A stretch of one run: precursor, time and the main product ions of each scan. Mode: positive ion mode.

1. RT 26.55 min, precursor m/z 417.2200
TOP (>50%): [305.093 361.156]
HIGH (20-50%): [211.052 417.217]
MID (5-20%): [119.085]
LOW (<5%): [120.089 132.102 181.035 199.045 311.294]

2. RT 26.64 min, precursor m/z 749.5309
TOP (>50%): [184.038 719.472 731.582]
HIGH (20-50%): [564.575]
MID (5-20%): [184.993 253.169 339.358 364.265 365.337 534.454 550.595 563.646 577.547 632.572 651.639 660.623 661.579 703.592 713.567 732.663]
LOW (<5%): [377.287 608.578]

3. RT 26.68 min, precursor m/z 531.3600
TOP (>50%): [513.361]
MID (5-20%): [457.321 474.327 475.313]
LOW (<5%): [473.337 514.032]

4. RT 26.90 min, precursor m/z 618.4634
TOP (>50%): [600.492]
HIGH (20-50%): [531.342 601.428]
MID (5-20%): [184.022 265.221 277.195 279.236 280.249 316.215 335.301 341.291 342.335 343.310 363.166 476.302 489.404 544.521 545.396 562.357 582.693 583.460 599.624]

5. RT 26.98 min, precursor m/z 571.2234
TOP (>50%): [554.059]
MID (5-20%): [197.132 339.971 514.345 515.323 552.411]
LOW (<5%): [270.307 298.296 562.730]

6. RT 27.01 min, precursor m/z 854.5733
TOP (>50%): [655.625 836.637]
HIGH (20-50%): [184.030 259.135 544.388 835.851 837.591]
MID (5-20%): [338.418 517.467 526.353 579.574 627.633 628.614 669.644 713.567 716.624 756.613 794.679 795.682 796.670 818.676 819.677]

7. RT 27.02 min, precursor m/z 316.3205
TOP (>50%): [298.269 316.316]
HIGH (20-50%): [270.221 297.256]
MID (5-20%): [106.068 259.146 260.180]
LOW (<5%): [146.957 161.162 173.162 174.164 188.137 189.217 204.233 242.192 245.184 246.178 255.312 271.305 272.262 288.273 299.190]

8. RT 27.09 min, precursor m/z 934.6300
TOP (>50%): [674.651]
HIGH (20-50%): [916.739]
MID (5-20%): [283.010 652.528 673.564 676.588 692.671 749.707 862.695 878.543 899.713 905.761 917.662]
LOW (<5%): [481.504 510.502 613.565 629.653 649.842 693.612 744.683 881.740 894.522]

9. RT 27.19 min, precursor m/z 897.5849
TOP (>50%): [259.169 897.586]
MID (5-20%): [219.174]
LOW (<5%): [203.106 283.019]

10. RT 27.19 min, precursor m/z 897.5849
TOP (>50%): [259.107]
MID (5-20%): [203.051 637.554 639.454]
LOW (<5%): [188.014 260.060 282.970 679.523 879.654 880.717]

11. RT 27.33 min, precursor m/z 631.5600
TOP (>50%): [345.270 346.259]
HIGH (20-50%): [267.228 289.210 290.213 347.267 556.563]
MID (5-20%): [145.048 163.085 175.085 187.092 189.098 201.105 203.122 268.219 271.216 272.211 328.261 341.289 342.286 343.303 574.567]

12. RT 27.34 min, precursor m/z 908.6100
TOP (>50%): [648.599 650.623 879.726 890.587]
HIGH (20-50%): [283.000 628.581 647.677 891.597]
MID (5-20%): [281.012 626.725 649.641 652.515 666.402 683.771 712.496 748.671 849.541 864.778 872.445 873.505 878.815 882.633]

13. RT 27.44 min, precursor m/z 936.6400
TOP (>50%): [750.473 751.413]
HIGH (20-50%): [676.544 694.390 695.358 733.424 807.527 901.666]
MID (5-20%): [282.964 528.358 529.305 639.388 675.528 677.345 693.396 732.432 749.480 789.526 806.779 845.577 863.554]
LOW (<5%): [788.618]

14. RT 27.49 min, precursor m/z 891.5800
TOP (>50%): [631.599]
HIGH (20-50%): [629.593 630.638 873.645]
MID (5-20%): [346.304 505.244 539.344 567.241 607.338 706.624 855.733 862.736 874.737]
LOW (<5%): [342.327 345.335 507.349 584.531 606.491 831.670 847.685 856.707 859.814]

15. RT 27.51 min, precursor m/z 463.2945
TOP (>50%): [363.205 427.318 463.294]
MID (5-20%): [327.229 409.307 433.283]
LOW (<5%): [345.240 397.307 445.284]

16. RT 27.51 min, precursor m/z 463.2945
TOP (>50%): [363.216 427.340]
MID (5-20%): [407.281 433.271 445.349]
LOW (<5%): [196.991 446.261]

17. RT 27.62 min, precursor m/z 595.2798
TOP (>50%): [578.200]
HIGH (20-50%): [239.172 321.999]
MID (5-20%): [539.344]
LOW (<5%): [576.907]

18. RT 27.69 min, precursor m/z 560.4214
TOP (>50%): [504.367 542.437]
HIGH (20-50%): [543.375]
MID (5-20%): [239.172 251.207 279.179 397.342 417.255 473.298 500.401 503.370 514.473 518.436 522.449 524.514 525.485 530.533 541.693 551.381]
LOW (<5%): [280.253 501.389 516.385]

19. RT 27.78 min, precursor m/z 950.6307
TOP (>50%): [709.355 765.357]
HIGH (20-50%): [653.294 747.478]
MID (5-20%): [597.253 691.377 803.573 821.534]
LOW (<5%): [543.398 599.495 635.373 766.100 820.671 859.598 877.551]

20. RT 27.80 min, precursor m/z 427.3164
TOP (>50%): [327.212]
HIGH (20-50%): [409.328]
MID (5-20%): [345.227 371.254 397.274]
LOW (<5%): [328.218 353.171 410.334]

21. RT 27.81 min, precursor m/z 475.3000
TOP (>50%): [307.109 362.195 363.171 363.196]
HIGH (20-50%): [419.227 419.270]
MID (5-20%): [216.096 243.195 306.136 338.242 361.190 376.115]
LOW (<5%): [96.061]

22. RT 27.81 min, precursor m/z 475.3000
TOP (>50%): [419.262]
MID (5-20%): [363.165 418.303]

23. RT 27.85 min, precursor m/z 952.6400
TOP (>50%): [710.412 711.386 766.495 767.452]
HIGH (20-50%): [654.331 655.339 749.461]
MID (5-20%): [598.261 599.382 653.428 692.500 693.417 709.392 748.481 765.539 805.468 823.522 861.571]
LOW (<5%): [545.413 712.020 822.516 934.677]

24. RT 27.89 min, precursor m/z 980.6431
TOP (>50%): [785.508 841.537 897.661]
HIGH (20-50%): [259.145 803.516 859.429]
MID (5-20%): [583.433 637.487 639.496 691.350 747.418 915.118 915.764 931.734 945.719 962.615]
LOW (<5%): [581.480 745.427 763.448 875.659 907.623 916.709]

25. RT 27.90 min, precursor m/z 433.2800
TOP (>50%): [397.307 433.283]
HIGH (20-50%): [363.205]
MID (5-20%): [265.062 321.125 327.229 377.187]
LOW (<5%): [98.984 315.229 351.205 376.175 377.259]

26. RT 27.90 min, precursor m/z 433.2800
TOP (>50%): [377.180]
HIGH (20-50%): [363.193 397.281]
MID (5-20%): [433.284]
LOW (<5%): [321.014 376.202 415.298]

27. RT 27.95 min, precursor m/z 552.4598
TOP (>50%): [298.286 534.491 535.488]
MID (5-20%): [270.250 281.127 342.163 496.283]
LOW (<5%): [195.172 316.328 324.190]

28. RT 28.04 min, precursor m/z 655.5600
TOP (>50%): [341.308 371.307]
HIGH (20-50%): [203.139 267.224 297.248 315.236 342.313 599.427]
MID (5-20%): [145.050 159.088 171.074 173.102 185.089 187.097 199.129 201.123 215.142 353.285 369.287 370.278 581.545 637.532]

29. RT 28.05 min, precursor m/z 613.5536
TOP (>50%): [269.190 327.260]
HIGH (20-50%): [203.132 287.217 309.304 595.431]
MID (5-20%): [157.037 159.037 171.067 183.211 185.140 187.085 199.069 201.143 213.083 253.200 271.229 291.238 343.219 381.409 557.365 596.457]

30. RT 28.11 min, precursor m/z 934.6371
TOP (>50%): [749.398]
HIGH (20-50%): [693.345 731.458 805.388]
MID (5-20%): [527.328 637.378 787.505 843.575 899.618]
LOW (<5%): [583.391 639.540 675.358 861.624 916.627]

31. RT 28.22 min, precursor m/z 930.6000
TOP (>50%): [912.658]
HIGH (20-50%): [894.677 913.600]
MID (5-20%): [300.994 326.035 592.347 603.726 637.649 638.514 656.587 669.658 670.627 702.603 806.607 840.646 856.647 858.886 874.573 884.720 901.568 910.758 921.990]

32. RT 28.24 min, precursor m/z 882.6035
TOP (>50%): [627.611 864.572]
HIGH (20-50%): [544.365 622.633 795.594]
MID (5-20%): [184.027 510.488 524.453 572.538 621.876 648.560 683.582 697.582 781.597 823.718 836.576 846.685 847.590 865.493]
LOW (<5%): [598.136 653.609 866.235]

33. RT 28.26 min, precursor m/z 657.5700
TOP (>50%): [341.292 342.299 371.285 372.281]
HIGH (20-50%): [201.109 203.123 204.106 215.124 267.232 298.233 373.291 639.509]
MID (5-20%): [145.035 159.065 185.068 187.093 268.216 297.223 315.244 316.255 343.294 582.568]

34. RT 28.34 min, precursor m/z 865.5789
TOP (>50%): [680.603 847.647]
HIGH (20-50%): [491.561 654.679]
MID (5-20%): [184.012 473.480 511.492 581.342 605.575 652.589 653.670 679.534 805.484 806.526 821.550 829.592 831.710 848.719]
LOW (<5%): [592.517 607.368 764.542 819.593]

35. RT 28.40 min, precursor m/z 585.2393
TOP (>50%): [568.148]
HIGH (20-50%): [211.142]
MID (5-20%): [339.977]
LOW (<5%): [297.160 529.357 566.825 568.840]

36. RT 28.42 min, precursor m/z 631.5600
TOP (>50%): [341.302 342.293]
HIGH (20-50%): [343.302]
MID (5-20%): [265.213 271.217 272.208 293.259 345.264 346.272]
LOW (<5%): [267.229 268.240 273.225 289.237 290.205 347.255 349.368 396.311 556.556 557.544 575.452 613.547]

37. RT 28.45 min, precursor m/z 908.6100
TOP (>50%): [648.544 890.698]
HIGH (20-50%): [570.310 879.696]
MID (5-20%): [184.035 283.037 607.621 626.690 647.591 650.730 668.351 709.612 779.546 789.757 807.581 849.655 852.395 862.658 872.643 873.598 889.804 892.017]

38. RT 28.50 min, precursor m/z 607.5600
TOP (>50%): [265.231 266.245 267.244 589.502]
HIGH (20-50%): [247.223 268.252 321.261 322.257 532.553]
MID (5-20%): [135.095 137.064 149.084 151.097 165.114 184.031 248.204 249.226 250.246 533.544 550.591 551.407 588.496]

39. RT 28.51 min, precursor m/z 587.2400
TOP (>50%): [570.140]
MID (5-20%): [211.144 341.966]
LOW (<5%): [212.133 213.131 339.948 341.029 531.380 568.631]

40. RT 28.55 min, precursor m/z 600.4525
TOP (>50%): [313.254 314.253 544.399]
HIGH (20-50%): [582.363 583.452]
MID (5-20%): [263.095 269.195 270.198 488.256 543.350]
LOW (<5%): [203.216 271.180 298.333 316.330 343.310 344.281 453.395 487.355 526.403 554.520 564.522 565.443]

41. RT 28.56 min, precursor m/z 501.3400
TOP (>50%): [444.302 445.276]
MID (5-20%): [443.325]

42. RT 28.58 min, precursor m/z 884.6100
TOP (>50%): [866.561]
HIGH (20-50%): [282.986 624.552 867.477]
MID (5-20%): [183.995 508.476 605.683 625.608 627.651 628.595 629.462 671.485 699.519 769.569 786.625 797.565 824.582 848.698 849.690 855.746 856.742 868.458]

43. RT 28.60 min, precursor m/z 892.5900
TOP (>50%): [707.361 763.379 819.441]
HIGH (20-50%): [501.175 557.228 651.314 689.433 745.441 801.513 874.659]
MID (5-20%): [323.221 483.233 539.311 632.656 633.462 857.616 875.602]
LOW (<5%): [267.089 595.392 764.111 856.763 863.600]

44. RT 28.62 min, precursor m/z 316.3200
TOP (>50%): [270.247 298.247]
HIGH (20-50%): [106.078 260.185 284.272 297.272]
MID (5-20%): [187.179 217.224 246.254 255.263 256.252 259.253 271.229 272.299 273.254 274.331 285.333 287.319 288.274 299.256]
LOW (<5%): [232.266 283.242]

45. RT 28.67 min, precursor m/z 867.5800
TOP (>50%): [656.598 849.578]
HIGH (20-50%): [682.635 689.569]
MID (5-20%): [184.040 606.638 607.544 655.688 681.900 688.527 729.627 769.670 807.610 811.642 831.645 832.703 850.499 858.956]
LOW (<5%): [585.642 627.665 728.719 835.693]

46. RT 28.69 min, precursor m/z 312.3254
TOP (>50%): [294.265]
HIGH (20-50%): [256.113 295.208]
MID (5-20%): [136.087 191.211 192.123 238.227 239.194 242.180 255.206 277.278 284.213 293.324]
LOW (<5%): [132.972 183.222 200.182 213.238 214.222 228.208 241.177 270.231 283.310]

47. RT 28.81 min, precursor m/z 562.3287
TOP (>50%): [252.104 328.142 506.292 516.345 544.447]
HIGH (20-50%): [206.102 255.060 311.146 503.358]
MID (5-20%): [191.092 208.098 219.060 224.099 234.098 270.218 273.161 310.191 329.140 422.325 488.293 543.661 545.429]

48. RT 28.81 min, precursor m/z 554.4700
TOP (>50%): [554.468]
MID (5-20%): [298.310 299.313 535.455 536.458]
LOW (<5%): [195.138 196.141 197.143 281.175 282.178 283.181 300.316 343.230]

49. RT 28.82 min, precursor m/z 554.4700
TOP (>50%): [535.538 536.503]
HIGH (20-50%): [298.312 299.321]
MID (5-20%): [300.318 498.430]
LOW (<5%): [195.114 196.095 281.168 282.165 343.226 534.561 537.224]

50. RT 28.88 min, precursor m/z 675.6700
TOP (>50%): [184.073]
HIGH (20-50%): [185.077]
MID (5-20%): [186.077]
LOW (<5%): [163.112 338.340]

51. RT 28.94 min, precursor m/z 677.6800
TOP (>50%): [338.349 339.346]
HIGH (20-50%): [184.022 340.322]
MID (5-20%): [603.521 621.497 659.502 660.493]
LOW (<5%): [185.039 321.371 322.395 617.505 622.438]

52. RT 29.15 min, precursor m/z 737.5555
TOP (>50%): [184.093 719.526]
HIGH (20-50%): [263.245 475.273 552.406 681.412 720.500]
MID (5-20%): [185.049 341.220 373.176 453.319 455.272 496.426 497.451 527.484 550.496 592.234 596.571 601.452 602.592 639.495 702.182]

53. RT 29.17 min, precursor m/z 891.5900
TOP (>50%): [631.677 706.603 873.618]
HIGH (20-50%): [298.307]
MID (5-20%): [283.002 299.289 505.371 507.120 539.217 583.530 599.396 607.361 628.475 629.698 630.753 695.659 760.836 835.493 845.692 856.647 872.577 874.544]

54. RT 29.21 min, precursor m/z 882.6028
TOP (>50%): [864.505]
HIGH (20-50%): [183.960 544.478 622.575 795.537]
MID (5-20%): [284.133 511.350 530.595 606.577 607.574 621.600 623.555 624.729 672.629 741.756 784.646 792.661 826.648 836.773 845.716 865.529 868.660]

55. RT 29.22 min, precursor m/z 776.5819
TOP (>50%): [184.028 591.558 758.601]
MID (5-20%): [577.553]
LOW (<5%): [592.263]

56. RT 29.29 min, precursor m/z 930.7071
TOP (>50%): [912.641]
HIGH (20-50%): [299.020]
MID (5-20%): [287.050 300.050 556.520 632.152 633.606 638.540 646.315 659.709 665.373 670.657 675.554 738.583 745.831 769.723 864.164 874.725 876.466 884.574 895.640 913.561]

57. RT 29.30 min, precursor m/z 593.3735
TOP (>50%): [537.324 575.511]
HIGH (20-50%): [298.266 547.464]
MID (5-20%): [251.302 253.216 265.279 266.290 267.290 299.283 314.346 321.236 459.210 481.312 518.692 519.493 536.419 557.265 574.561 576.461 585.013]
LOW (<5%): [546.541]

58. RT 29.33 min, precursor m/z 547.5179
TOP (>50%): [210.193 530.536]
HIGH (20-50%): [227.202]
LOW (<5%): [505.329 512.526 513.501 529.616 531.224]

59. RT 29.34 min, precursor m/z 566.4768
TOP (>50%): [548.497]
MID (5-20%): [298.282]
LOW (<5%): [270.255 295.157 316.319 356.236 510.323 549.491]

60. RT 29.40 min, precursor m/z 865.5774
TOP (>50%): [680.683]
HIGH (20-50%): [605.658 654.673 847.675]
MID (5-20%): [184.145 819.541 829.607 848.702]
LOW (<5%): [227.201 255.288 256.231 463.173 606.670 649.549 653.807 678.734 679.689 804.136 805.566 806.592 821.689 830.712]

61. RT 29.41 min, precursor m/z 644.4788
TOP (>50%): [132.060 341.275 359.264 626.519]
HIGH (20-50%): [191.156 267.208 285.197 360.259 625.625 627.497]
MID (5-20%): [189.128 203.178 286.267 303.231 342.242 355.274 557.361 585.430 587.608 588.494 608.798 609.510]

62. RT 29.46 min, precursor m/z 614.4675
TOP (>50%): [327.293 558.381 596.598 597.466]
HIGH (20-50%): [269.207 270.188 328.267 481.405 513.460 579.448 595.888]
MID (5-20%): [203.238 275.160 283.340 287.266 343.349 355.334 358.315 473.340 502.310 540.346 557.354]

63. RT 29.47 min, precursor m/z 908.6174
TOP (>50%): [648.614]
HIGH (20-50%): [255.198 890.583 891.633]
MID (5-20%): [227.144 283.112 287.041 570.460 591.518 607.490 626.519 628.535 647.623 650.547 653.665 810.770 849.491 862.008 872.788 873.775 879.821 897.359]

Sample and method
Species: Homo sapiens
Instrument: LTQ Orbitrap Velos
Preparation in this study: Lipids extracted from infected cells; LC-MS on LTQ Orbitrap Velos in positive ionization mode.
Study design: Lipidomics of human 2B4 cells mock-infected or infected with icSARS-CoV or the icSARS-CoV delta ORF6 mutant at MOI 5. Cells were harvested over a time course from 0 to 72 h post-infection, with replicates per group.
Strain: 2B4
Time: 36 h post-infection
Method: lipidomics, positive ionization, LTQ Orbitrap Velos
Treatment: icSARS-CoV infection
Material: cells
Dose: MOI 5
Title: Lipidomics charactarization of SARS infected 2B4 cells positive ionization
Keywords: proteomics
